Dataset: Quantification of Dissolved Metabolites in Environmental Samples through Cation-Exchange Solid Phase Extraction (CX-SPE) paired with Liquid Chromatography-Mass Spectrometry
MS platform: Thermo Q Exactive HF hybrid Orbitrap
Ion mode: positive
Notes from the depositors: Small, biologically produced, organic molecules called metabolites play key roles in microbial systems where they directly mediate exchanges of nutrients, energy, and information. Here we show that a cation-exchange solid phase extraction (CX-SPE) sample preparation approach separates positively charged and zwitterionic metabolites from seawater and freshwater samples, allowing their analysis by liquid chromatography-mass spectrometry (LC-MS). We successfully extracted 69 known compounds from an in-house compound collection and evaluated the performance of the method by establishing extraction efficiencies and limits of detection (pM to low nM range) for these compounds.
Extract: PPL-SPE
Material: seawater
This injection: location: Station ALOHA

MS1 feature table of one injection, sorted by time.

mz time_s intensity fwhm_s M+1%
130.098 619 6.8e4 4 -
137.082 619 6.6e4 6 -
412.390 619 5.6e4 10 -
169.109 619 4.7e4 6 -
99.067 619 3.8e4 11 -
170.093 619 3.2e4 12 -
123.067 619 3.2e4 12 -
178.108 619 2.9e4 9 -
102.075 619 2.8e4 41 -
177.114 619 2.6e4 21 -
181.109 619 2.5e4 40 -
98.080 619 2.5e4 11 -
89.035 619 2.3e4 7 -
184.108 619 2.1e4 11 -
74.080 619 1.9e4 12 -
169.097 619 1.9e4 17 -
195.088 619 1.9e4 43 -
155.082 619 1.9e4 12 -
204.124 619 1.8e4 10 -
202.108 619 1.7e4 11 -
81.045 620 1.7e5 418 -
128.107 620 2.9e4 75 -
198.149 620 2.2e4 297 -
407.050 620 1.8e4 39 -
112.062 621 5.4e4 17 -
313.997 621 2.1e4 10 -
70.041 621 1.8e4 8 -
128.071 621 1.8e4 30 -
135.067 621 1.7e4 53 -
106.053 622 5.4e4 10 -
126.078 622 3.0e4 29 -
232.062 622 2.0e4 130 -
209.154 622 1.7e4 148 -
136.022 623 4.3e4 23 -
133.063 623 2.5e4 10 -
239.149 623 2.1e4 60 -
134.118 623 2.0e4 32 -
67.030 623 1.8e4 26 -
233.915 623 1.7e4 6 -
273.146 623 1.7e4 14 -
164.107 623 1.7e4 24 -
275.091 624 2.6e4 88 -
195.077 625 2.8e4 13 -
266.173 625 2.1e4 148 -
578.275 625 1.6e4 19 -
213.160 626 1.7e4 29 -
214.099 626 1.4e5 26 -
124.041 627 3.5e4 23 -
314.018 627 3.1e4 110 -
212.033 628 1.1e5 185 -
166.975 628 6.0e4 133 -
167.154 628 3.6e4 48 -
250.129 628 2.3e4 15 -
205.068 628 2.0e4 13 -
227.139 628 1.8e4 7 -
156.077 629 1.4e5 96 -
93.041 629 1.3e5 54 -
126.078 629 3.2e4 25 -
143.154 629 1.7e4 7 -
133.063 630 2.6e4 10 -
182.190 630 1.9e4 31 -
429.198 630 1.7e4 7 -
217.089 630 1.7e4 6 -
141.114 631 2.3e4 76 -
229.199 631 1.7e4 54 -
150.113 631 1.7e4 10 -
242.223 632 3.3e4 43 -
448.194 632 3.3e4 10 -
279.159 632 2.0e4 106 -
89.035 632 1.8e4 10 -
105.045 633 9.9e4 6 -
470.206 633 1.8e4 24 -
587.248 633 1.7e4 8 -
123.067 634 2.5e4 20 -
180.113 634 2.0e4 7 -
115.051 634 1.8e4 12 -
193.109 634 1.7e4 19 -
159.031 634 1.7e4 20 -
136.022 635 4.0e4 12 -
233.063 635 1.8e4 19 -
113.060 637 1.7e4 24 -
384.222 638 2.6e4 94 -
169.109 640 2.6e4 21 -
170.093 640 2.3e4 20 -
139.098 640 2.3e4 22 -
155.093 640 2.0e4 13 -
137.071 640 2.0e4 66 -
99.067 640 1.9e4 12 -
74.080 641 1.8e4 20 -
252.144 642 8.5e4 62 -
133.064 642 2.4e4 13 -
250.107 642 2.3e4 22 -
170.118 642 2.0e4 124 -
226.122 643 7.1e4 127 -
475.705 643 1.7e4 23 -
180.982 643 1.6e4 44 -
447.692 644 5.9e4 72 -
219.047 644 1.8e4 96 -
177.114 644 1.7e4 17 -
269.035 644 1.7e4 45 -
